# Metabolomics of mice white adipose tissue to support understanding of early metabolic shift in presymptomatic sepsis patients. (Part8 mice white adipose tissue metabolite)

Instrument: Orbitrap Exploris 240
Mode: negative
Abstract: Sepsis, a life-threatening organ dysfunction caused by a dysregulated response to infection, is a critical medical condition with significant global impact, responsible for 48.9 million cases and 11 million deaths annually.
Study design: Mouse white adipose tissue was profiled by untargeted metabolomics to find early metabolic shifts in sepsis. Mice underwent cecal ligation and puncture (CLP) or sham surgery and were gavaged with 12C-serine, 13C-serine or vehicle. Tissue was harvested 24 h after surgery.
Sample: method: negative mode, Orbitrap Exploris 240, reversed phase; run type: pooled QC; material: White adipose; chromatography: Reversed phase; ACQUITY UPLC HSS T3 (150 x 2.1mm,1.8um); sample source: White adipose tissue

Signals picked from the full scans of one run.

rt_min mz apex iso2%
14.01 114.949 3.7e4 -
14.01 285.853 3.5e4 -
14.02 219.951 9.6e4 -
14.02 102.933 8.0e4 -
14.02 168.836 4.6e4 -
14.02 557.871 3.6e4 -
14.02 756.740 3.6e4 -
14.02 403.849 3.3e4 -
14.02 186.888 3.1e4 -
14.03 174.926 3.9e4 -
14.03 157.863 3.8e4 -
14.04 223.901 1.3e5 -
14.04 582.881 3.4e4 -
14.04 119.033 3.2e4 -
14.04 314.848 3.1e4 -
14.05 414.851 4.0e4 -
14.05 209.919 3.9e4 -
14.05 262.858 3.5e4 -
14.05 173.876 3.2e4 -
14.06 219.951 1.0e5 -
14.08 182.902 4.3e4 -
14.09 669.750 3.9e4 -
14.09 248.922 3.4e4 -
14.10 257.920 4.7e4 -
14.10 305.870 4.3e4 -
14.10 539.825 3.6e4 -
14.10 541.823 3.5e4 -
14.10 141.936 3.2e4 -
14.11 251.915 4.0e4 -
14.11 131.944 3.3e4 -
14.11 271.874 3.2e4 -
14.11 260.981 3.2e4 -
14.11 526.810 3.1e4 -
14.12 223.951 4.1e4 -
14.12 748.723 3.9e4 -
14.12 418.846 3.9e4 -
14.12 611.717 3.8e4 -
14.12 437.814 3.7e4 -
14.12 214.880 3.7e4 -
14.12 451.808 3.3e4 -
14.13 102.934 8.1e4 -
14.13 624.755 4.4e4 -
14.13 598.854 4.4e4 -
14.13 320.833 3.7e4 -
14.13 557.871 3.6e4 -
14.14 112.988 3.8e4 -
14.14 305.910 3.7e4 -
14.14 550.800 3.5e4 -
14.15 206.855 4.0e4 -
14.16 238.858 4.0e4 -
14.16 343.893 3.1e4 -
14.17 218.952 4.4e4 -
14.17 204.974 3.5e4 -
14.17 199.851 3.3e4 -
14.19 339.807 6.1e4 -
14.19 155.897 4.5e4 -
14.19 318.798 3.8e4 -
14.20 462.877 8.5e4 -
14.20 517.779 3.5e4 -
14.20 644.850 3.4e4 -
14.21 223.901 1.2e5 -
14.21 178.904 3.4e4 -
14.22 159.887 4.5e4 -
14.22 538.802 4.1e4 -
14.22 324.908 3.4e4 -
14.23 101.981 4.0e4 -
14.23 204.018 3.4e4 -
14.23 327.906 3.3e4 -
14.24 365.884 4.3e4 -
14.24 348.839 3.4e4 -
14.24 191.843 3.3e4 -
14.24 193.839 3.3e4 -
14.25 319.890 3.8e4 -
14.25 123.911 3.7e4 -
14.25 189.940 3.3e4 -
14.26 219.951 1.0e5 -
14.26 270.971 4.8e4 -
14.26 450.843 3.6e4 -
14.26 330.899 3.1e4 -
14.27 200.859 1.4e5 -
14.27 312.836 7.4e4 -
14.27 127.942 5.6e4 -
14.27 174.952 5.1e4 -
14.27 225.799 4.9e4 -
14.27 201.867 4.5e4 -
14.27 142.929 3.8e4 -
14.27 114.949 3.7e4 -
14.27 285.853 3.4e4 -
14.27 418.846 3.3e4 -
14.27 136.906 3.2e4 -
14.27 328.891 3.2e4 -
14.28 327.831 4.8e4 -
14.28 579.812 3.9e4 -
14.28 136.872 3.8e4 -
14.28 248.922 3.5e4 -
14.28 128.871 3.4e4 -
14.28 602.765 3.3e4 -
14.30 394.818 3.7e4 -
14.30 261.881 3.2e4 -
14.32 397.138 3.8e4 -
14.32 220.945 3.3e4 -
14.33 219.951 9.2e4 -
14.33 403.849 3.9e4 -
14.33 468.817 3.2e4 -
14.34 318.798 3.9e4 -
14.34 325.907 3.8e4 -
14.35 102.933 8.0e4 -
14.35 271.874 3.4e4 -
14.36 452.923 3.6e4 -
14.37 501.155 4.7e4 -
14.37 195.855 3.6e4 -
14.38 464.164 2.0e5 -
14.38 456.132 8.2e4 -
14.38 463.891 3.9e4 -
14.38 192.890 3.3e4 -
14.38 502.157 3.2e4 -
14.39 444.106 5.7e4 -
14.39 503.156 5.6e4 -
14.39 500.156 4.5e4 -
14.39 461.216 4.4e4 -
14.40 470.198 9.0e4 44
14.40 575.126 7.0e4 -
14.40 518.831 5.1e4 -
14.40 419.240 4.6e4 -
14.40 162.934 3.8e4 -
14.40 264.889 3.4e4 -
14.40 442.152 3.3e4 -
14.40 276.896 3.2e4 -
14.42 445.239 6.7e4 -
14.42 712.458 6.7e4 -
14.42 462.877 5.9e4 -
14.42 191.946 3.8e4 -
14.42 538.187 3.6e4 -
14.42 250.884 3.6e4 -
14.42 340.203 3.4e4 -
14.43 383.190 1.1e5 -
14.43 487.170 7.2e4 -
14.43 440.155 6.4e4 -
14.43 458.862 5.5e4 -
14.43 452.181 5.0e4 -
14.43 690.750 4.4e4 -
14.43 507.876 4.2e4 -
14.43 398.887 3.4e4 -
14.44 454.135 1.3e5 -
14.44 450.184 1.3e5 -
14.44 402.164 1.1e5 42
14.44 446.103 5.9e4 -
14.44 466.161 5.8e4 -
14.44 171.947 5.2e4 -
14.44 259.872 4.7e4 -
14.44 544.819 4.3e4 -
14.44 228.897 4.2e4 -
14.45 102.934 8.1e4 -
14.45 473.191 6.7e4 -
14.45 186.934 3.5e4 -
14.45 176.949 3.3e4 -
14.45 236.920 3.3e4 -
14.46 460.213 1.6e5 -
14.46 633.167 7.9e4 -
14.46 465.166 4.8e4 -
14.47 219.951 1.1e5 -
14.47 304.915 5.7e4 -
14.47 541.824 3.5e4 -
14.47 594.838 3.5e4 -
14.48 598.854 5.2e4 -
14.48 565.096 4.3e4 -
14.48 89.941 3.9e4 -
14.48 133.904 3.2e4 -
14.49 131.944 3.7e4 -
14.49 319.890 3.4e4 -
14.50 302.874 4.5e4 -
14.50 314.848 3.2e4 -
14.51 102.933 7.4e4 -
14.51 306.924 3.5e4 -
14.51 174.952 3.2e4 -
14.53 297.925 5.0e4 -
14.53 305.870 3.6e4 -
14.53 266.897 3.4e4 -
14.54 218.952 4.1e4 -
14.54 171.947 4.0e4 -
14.54 517.779 3.4e4 -
14.54 186.888 3.2e4 -
14.55 538.826 4.4e4 -
14.55 582.881 3.3e4 -
14.56 216.870 3.7e4 -
14.56 452.923 3.2e4 -
14.56 318.798 3.2e4 -
14.57 178.904 3.4e4 -
14.57 293.179 3.2e4 -
14.59 199.887 5.5e4 -
14.59 251.915 3.7e4 -
14.59 276.896 3.3e4 -
14.59 594.838 3.1e4 -
14.60 259.872 3.9e4 -
14.60 142.929 3.7e4 -
14.60 114.949 3.7e4 -
14.60 136.892 3.6e4 -
14.60 117.000 3.6e4 -
14.60 507.875 3.4e4 -
14.60 493.819 3.2e4 -
